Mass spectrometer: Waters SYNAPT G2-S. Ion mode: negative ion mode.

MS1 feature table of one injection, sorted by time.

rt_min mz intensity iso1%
9.68 630.794 3.9e2 -
9.68 642.757 3.6e2 -
9.68 430.803 3.3e2 -
9.68 338.759 3.3e2 -
9.68 300.813 2.8e2 -
9.68 368.797 2.8e2 -
9.68 620.763 2.5e2 -
9.68 316.874 2.5e2 -
9.68 101.942 2.4e2 -
9.68 730.814 2.3e2 -
9.68 750.793 2.1e2 -
9.68 824.640 1.9e2 -
9.76 201.859 6.7e2 -
9.76 312.835 6.3e2 -
9.76 588.895 6.2e2 -
9.76 322.795 5.1e2 -
9.76 746.698 4.8e2 -
9.76 442.806 4.4e2 -
9.76 614.824 3.4e2 -
9.76 338.209 3.2e2 -
9.76 746.788 3.1e2 -
9.76 626.790 2.9e2 -
9.76 610.817 2.8e2 -
9.76 384.768 2.7e2 -
9.76 500.764 2.6e2 -
9.76 376.902 2.6e2 -
9.76 682.811 2.5e2 -
9.76 300.808 2.3e2 -
9.76 830.658 2.1e2 -
9.76 716.760 2.0e2 -
9.82 128.929 9.0e2 -
9.82 341.141 8.9e2 -
9.82 782.737 5.8e2 -
9.82 814.683 3.6e2 -
9.82 165.042 3.5e2 -
9.82 254.809 2.9e2 -
9.82 439.271 2.8e2 -
9.82 808.825 1.9e2 -
9.82 568.749 1.9e2 -
9.82 732.728 1.8e2 -
9.90 206.898 9.6e2 -
9.90 442.892 4.9e2 -
9.90 646.767 4.7e2 -
9.90 264.856 4.3e2 -
9.90 102.932 4.3e2 -
9.90 714.756 4.2e2 -
9.90 610.809 4.1e2 -
9.90 442.800 3.8e2 -
9.90 740.841 3.7e2 -
9.90 484.792 3.2e2 -
9.90 223.840 3.1e2 -
9.90 142.927 3.0e2 -
9.90 528.849 2.3e2 -
9.90 698.771 2.1e2 -
9.96 254.905 4.2e2 -
9.96 696.772 3.9e2 -
9.96 154.947 3.0e2 -
9.96 560.793 2.3e2 -
10.02 290.858 7.2e2 -
10.02 374.810 6.8e2 -
10.02 652.793 5.7e2 -
10.02 526.767 3.8e2 -
10.02 736.738 3.5e2 -
10.02 416.803 2.9e2 -
10.02 574.767 2.5e2 -
10.02 338.861 2.2e2 -
10.02 614.817 1.8e2 -
10.02 207.897 1.5e2 -
10.10 636.817 7.9e2 -
10.10 145.924 6.7e2 -
10.10 694.772 4.2e2 -
10.10 516.823 2.6e2 -
10.15 183.011 5.1e2 -
10.15 244.974 5.1e2 -
10.15 198.864 3.2e2 -
10.15 246.036 1.7e2 -
10.23 238.814 4.6e2 -
10.23 407.185 2.5e2 -
10.23 233.972 2.0e2 -
10.23 191.056 1.4e2 -
10.29 348.885 6.3e2 -
10.29 458.866 6.1e2 -
10.29 578.779 5.2e2 -
10.29 328.809 5.1e2 -
10.29 141.924 4.6e2 -
10.29 830.753 3.9e2 -
10.29 296.889 3.1e2 -
10.29 594.747 2.6e2 -
10.29 694.782 2.6e2 -
10.29 748.784 2.0e2 -
10.29 576.769 1.7e2 -
10.29 400.827 1.6e2 -
10.37 824.802 4.6e2 -
10.37 338.868 3.6e2 -
10.37 516.806 3.4e2 -
10.37 470.891 2.9e2 -
10.37 738.747 2.5e2 -
10.37 714.747 2.4e2 -
10.37 526.759 2.4e2 -
10.37 236.960 2.3e2 -
10.37 822.714 2.2e2 -
10.37 491.358 1.6e2 -
10.43 568.834 8.2e2 -
10.43 212.910 7.9e2 -
10.43 652.783 6.4e2 -
10.43 668.762 4.2e2 -
10.43 364.861 3.6e2 -
10.43 486.869 3.3e2 -
10.43 612.811 2.9e2 -
10.43 654.793 2.6e2 -
10.43 239.068 2.4e2 -
10.43 814.774 2.2e2 -
10.43 774.796 2.0e2 -
10.48 101.934 8.9e2 -
10.48 720.775 6.2e2 -
10.48 678.806 4.6e2 -
10.48 202.858 4.2e2 -
10.48 296.872 4.1e2 -
10.48 380.822 2.4e2 -
10.48 172.942 2.4e2 -
10.48 179.055 2.3e2 -
10.48 796.710 2.1e2 -
10.48 544.817 1.8e2 -
10.56 406.853 3.7e2 -
10.56 306.827 3.4e2 -
10.56 271.062 2.1e2 -
10.56 401.915 1.9e2 -
10.56 528.855 1.7e2 -
10.62 280.899 4.8e2 -
10.62 690.831 3.5e2 -
10.62 328.903 2.8e2 -
10.62 375.811 1.9e2 -
10.62 684.739 1.8e2 -
10.70 756.820 8.1e2 -
10.70 841.781 2.4e2 -
10.70 225.956 2.3e2 -
10.70 185.006 2.2e2 -
10.70 600.782 2.1e2 -
10.76 434.854 2.3e2 -
10.76 132.900 1.6e2 -
10.76 298.887 1.3e2 -
10.84 236.960 3.1e2 -
10.84 544.826 2.5e2 -
10.84 442.805 2.3e2 -
10.84 812.681 2.2e2 -
10.84 586.797 2.0e2 -
10.84 746.688 1.6e2 -
10.89 240.931 4.9e2 -
10.89 804.733 4.7e2 40
10.89 790.755 3.4e2 -
10.89 142.928 3.2e2 -
10.89 374.821 2.8e2 -
10.89 266.933 2.5e2 -
10.89 271.066 2.3e2 -
10.89 726.713 2.1e2 -
10.95 228.884 3.5e2 -
10.95 154.948 2.9e2 -
11.03 626.784 4.6e2 -
11.03 237.944 3.5e2 -
11.03 485.876 2.2e2 -
11.03 492.812 2.1e2 -
11.03 422.826 2.0e2 -
11.03 223.840 1.7e2 -
11.03 142.996 1.6e2 -
11.03 230.900 1.3e2 -
11.09 788.737 3.9e2 -
11.09 516.824 3.5e2 -
11.09 594.843 3.5e2 -
11.09 754.723 2.6e2 -
11.09 758.813 2.1e2 -
11.09 782.751 2.0e2 -
11.17 710.748 3.9e2 -
11.17 491.357 3.0e2 -
11.17 600.769 2.4e2 -
11.17 265.937 2.1e2 -
11.17 118.933 1.6e2 -
11.22 157.011 6.0e2 -
11.22 642.761 3.6e2 -
11.22 798.716 3.2e2 -
11.22 602.777 3.1e2 -
11.22 306.822 2.6e2 -
11.22 773.799 1.6e2 -
11.30 244.975 2.2e2 -
11.30 341.197 1.9e2 -
11.30 197.962 1.8e2 -
11.30 263.960 1.6e2 -
11.30 102.949 1.3e2 -
11.36 187.097 4.3e2 -
11.36 134.061 3.9e2 -
11.36 338.866 3.6e2 -
11.36 502.841 3.5e2 -
11.36 838.682 2.1e2 -
11.36 360.972 1.5e2 -
11.42 340.202 7.3e2 23
11.42 146.923 3.3e2 -
11.42 137.892 2.4e2 -
11.42 560.796 2.3e2 -
11.42 172.942 2.1e2 -
11.42 840.694 1.8e2 -
11.42 407.186 1.6e2 -
